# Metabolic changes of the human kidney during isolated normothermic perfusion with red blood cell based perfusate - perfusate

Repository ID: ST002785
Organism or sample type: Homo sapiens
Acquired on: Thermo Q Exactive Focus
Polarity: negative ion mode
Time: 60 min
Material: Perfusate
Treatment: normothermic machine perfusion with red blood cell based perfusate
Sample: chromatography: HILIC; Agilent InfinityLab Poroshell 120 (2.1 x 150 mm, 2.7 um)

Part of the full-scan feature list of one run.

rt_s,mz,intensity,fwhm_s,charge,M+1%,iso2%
1000,92.034,2.6e5,7,-,-,-
1001,119.069,5.2e4,5,-,-,-
1001,117.056,3.8e4,290,-,-,-
1002,115.007,2.0e5,23,1,6,-
1003,118.999,5.2e4,5,-,-,-
1004,174.894,1.6e5,8,-,-,-
1004,175.020,1.4e5,3,-,-,-
1004,136.991,6.0e4,10,-,-,-
1005,140.986,8.9e4,98,-,-,-
1005,76.970,6.6e4,12,-,-,-
1005,125.900,3.7e4,17,-,-,-
1006,78.958,1.6e5,16,-,-,-
1008,78.958,1.5e5,9,-,-,-
1010,174.892,7.0e4,1,-,-,-
1010,174.899,3.9e4,12,-,-,-
1010,175.019,1.6e5,7,-,-,-
1010,119.070,5.6e4,5,-,-,-
1012,76.970,6.1e4,3,-,-,-
1013,78.958,1.5e5,5,-,-,-
1013,92.034,2.5e5,33,-,-,-
1013,174.893,1.3e5,3,-,-,-
1013,118.999,4.6e4,3,-,-,-
1013,175.016,1.3e5,3,-,-,-
1013,125.900,3.9e4,3,-,-,-
1013,148.973,3.8e4,27,-,-,-
1014,76.970,7.4e4,4,-,-,-
1014,174.895,1.5e5,11,-,-,-
1014,136.991,7.2e4,18,-,-,-
1016,124.040,6.4e4,383,-,-,-
1016,78.958,1.5e5,8,-,-,-
1018,122.024,3.9e4,233,-,-,-
1019,119.070,4.5e4,3,-,-,-
1020,113.024,3.7e4,18,-,-,-
1020,115.007,2.1e5,53,-,-,-
1020,174.892,9.8e4,2,-,-,-
1022,78.958,1.5e5,7,-,-,-
1022,174.893,1.4e5,3,-,-,-
1024,452.843,3.5e4,9,-,-,-
1024,174.906,3.4e4,3,-,-,-
1027,136.991,6.3e4,7,-,-,-
1028,78.958,1.4e5,8,-,-,-
1028,140.986,9.2e4,34,-,-,-
1028,76.970,7.2e4,14,-,-,-
1029,78.958,1.5e5,6,-,-,-
1029,175.018,1.4e5,13,-,-,-
1029,88.988,1.4e5,151,-,-,-
1029,119.069,5.6e4,13,-,-,-
1031,119.000,5.3e4,2,-,-,-
1032,174.896,1.4e5,3,-,-,-
1034,76.970,6.3e4,4,-,-,-
1034,119.070,4.7e4,2,-,-,-
1035,78.958,1.4e5,5,-,-,-
1035,119.069,5.3e4,8,-,-,-
1036,174.893,1.2e5,2,-,-,-
1038,119.000,5.5e4,4,-,-,-
1038,174.895,1.4e5,16,-,-,-
1039,78.958,1.4e5,8,-,-,-
1039,95.980,1.5e5,214,-,-,-
1040,76.970,6.4e4,4,-,-,-
1041,80.974,9.6e4,121,-,-,-
1041,175.019,1.5e5,5,-,-,-
1041,119.070,5.4e4,5,-,-,-
1042,119.000,5.3e4,9,-,-,-
1044,131.071,6.5e4,173,-,-,-
1045,78.958,1.4e5,10,-,-,-
1045,175.016,1.2e5,6,-,-,-
1047,103.040,1.6e5,389,-,-,-
1047,119.070,4.9e4,6,-,-,-
1048,175.019,1.4e5,4,-,-,-
1048,119.069,5.5e4,3,-,-,-
1050,78.958,1.5e5,6,-,-,-
1050,119.000,5.1e4,8,-,-,-
1051,78.958,1.4e5,6,-,-,-
1052,174.892,1.1e5,3,-,-,-
1052,159.077,3.5e4,6,-,-,-
1053,78.958,1.4e5,5,-,-,-
1053,174.899,4.3e4,13,-,-,-
1054,305.875,3.7e4,13,-,-,-
1055,175.019,1.4e5,6,-,-,-
1055,119.069,5.5e4,4,-,-,-
1055,76.970,6.9e4,3,-,-,-
1056,119.001,5.1e4,4,-,-,-
1056,174.894,1.3e5,3,-,-,-
1057,78.958,1.2e5,11,-,-,-
1057,175.016,1.2e5,3,-,-,-
1058,143.071,8.8e4,409,-,-,-
1059,276.886,5.2e4,229,-,-,-
1060,140.986,1.0e5,25,-,-,-
1060,174.899,3.7e4,5,-,-,-
1061,129.055,2.5e5,497,-,-,-
1061,125.900,3.6e4,2,-,-,-
1061,76.970,7.3e4,18,-,-,-
1061,175.015,6.1e4,2,-,-,-
1062,118.999,4.9e4,2,-,-,-
1062,229.001,7.8e4,298,-,-,-
1063,175.020,1.0e5,2,-,-,-
1063,119.000,5.6e4,4,-,-,-
1067,78.958,1.4e5,13,-,-,-
1069,78.959,1.3e5,10,-,-,-
1069,174.894,1.3e5,6,-,-,-
